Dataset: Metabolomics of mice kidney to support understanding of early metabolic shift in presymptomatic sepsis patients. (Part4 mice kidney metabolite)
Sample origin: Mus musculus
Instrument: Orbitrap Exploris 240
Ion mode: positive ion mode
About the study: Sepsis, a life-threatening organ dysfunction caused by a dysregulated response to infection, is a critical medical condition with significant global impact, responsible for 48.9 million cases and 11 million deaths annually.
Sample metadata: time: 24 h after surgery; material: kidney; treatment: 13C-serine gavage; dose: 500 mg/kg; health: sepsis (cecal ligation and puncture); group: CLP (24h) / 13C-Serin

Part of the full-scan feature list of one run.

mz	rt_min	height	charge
214.217	9.86	2.1e5	-
343.332	9.91	7.4e5	1
289.237	9.91	1.8e5	-
285.242	9.95	3.1e5	-
571.429	9.95	2.4e5	-
412.379	9.95	2.3e5	-
243.195	9.95	1.6e5	-
590.322	9.96	3.1e5	-
329.211	9.96	1.8e5	-
570.422	9.96	1.6e5	-
526.395	9.97	1.8e5	-
463.131	9.98	1.3e6	1
480.158	9.98	4.1e5	1
371.101	9.98	3.8e5	1
445.120	9.98	3.5e5	1
297.082	9.98	3.3e5	-
223.064	9.98	2.7e5	-
167.055	9.98	1.9e5	-
358.241	10.02	1.7e5	-
115.039	10.02	1.5e5	-
542.322	10.03	4.2e5	-
566.322	10.03	3.0e5	-
294.240	10.04	3.0e5	-
367.251	10.04	1.8e5	-
272.258	10.05	1.3e6	1
353.230	10.05	3.5e5	-
502.293	10.05	3.1e5	-
398.233	10.06	1.4e5	-
87.082	10.12	6.8e5	-
549.416	10.13	2.0e5	2
360.363	10.13	1.6e5	-
250.214	10.15	1.5e5	-
228.232	10.16	9.7e5	1
313.274	10.19	4.6e5	-
299.258	10.20	6.8e5	1
320.316	10.23	1.5e5	-
261.242	10.26	5.9e5	1
385.154	10.27	4.4e5	1
568.340	10.27	3.6e5	1
363.172	10.28	7.1e5	1
194.115	10.28	4.7e5	-
305.269	10.28	1.7e5	-
311.295	10.28	1.5e5	-
283.263	10.29	3.6e5	1
326.269	10.29	2.2e5	-
325.235	10.30	2.8e5	-
527.403	10.32	1.6e5	-
370.295	10.34	3.2e5	-
544.341	10.34	1.9e5	-
414.321	10.35	1.9e5	-
520.340	10.40	3.5e5	1
570.356	10.40	1.8e5	1
487.211	10.42	1.5e5	-
364.342	10.43	4.0e5	-
471.236	10.43	3.7e5	-
444.299	10.43	2.6e5	-
449.255	10.43	2.2e5	-
371.101	10.46	6.5e5	1
403.127	10.46	1.7e5	-
732.547	10.50	2.3e5	1
228.232	10.51	3.9e5	-
688.521	10.52	3.2e5	1
314.269	10.52	1.6e5	-
654.259	10.53	1.5e5	-
87.084	10.55	1.6e5	-
488.325	10.57	7.0e5	1
408.369	10.57	5.0e5	1
515.263	10.57	2.6e5	-
600.468	10.58	5.6e5	1
493.281	10.58	1.9e5	-
279.232	10.58	1.5e5	-
250.086	10.59	3.2e5	-
379.238	10.60	4.5e5	1
557.446	10.60	1.8e5	-
241.216	10.60	1.6e5	-
496.340	10.60	1.5e5	-
362.212	10.60	1.5e5	-
546.355	10.62	2.7e5	1
513.419	10.62	2.1e5	-
341.209	10.63	4.5e5	-
173.117	10.63	2.3e5	-
172.133	10.64	7.7e5	1
194.115	10.64	7.0e5	-
188.128	10.64	2.5e5	-
320.279	10.64	2.1e5	-
211.206	10.65	1.7e5	-
503.887	10.68	1.6e5	-
532.352	10.69	6.0e5	1
452.395	10.69	5.4e5	1
727.451	10.70	1.8e5	2
261.221	10.71	1.9e5	-
705.437	10.72	3.1e5	2
401.337	10.73	1.7e5	-
644.495	10.75	4.3e5	1
683.425	10.75	3.9e5	2
661.411	10.78	4.7e5	2
639.398	10.80	5.6e5	2
496.421	10.81	6.5e5	1
556.442	10.81	6.1e5	-
576.378	10.81	3.3e5	-
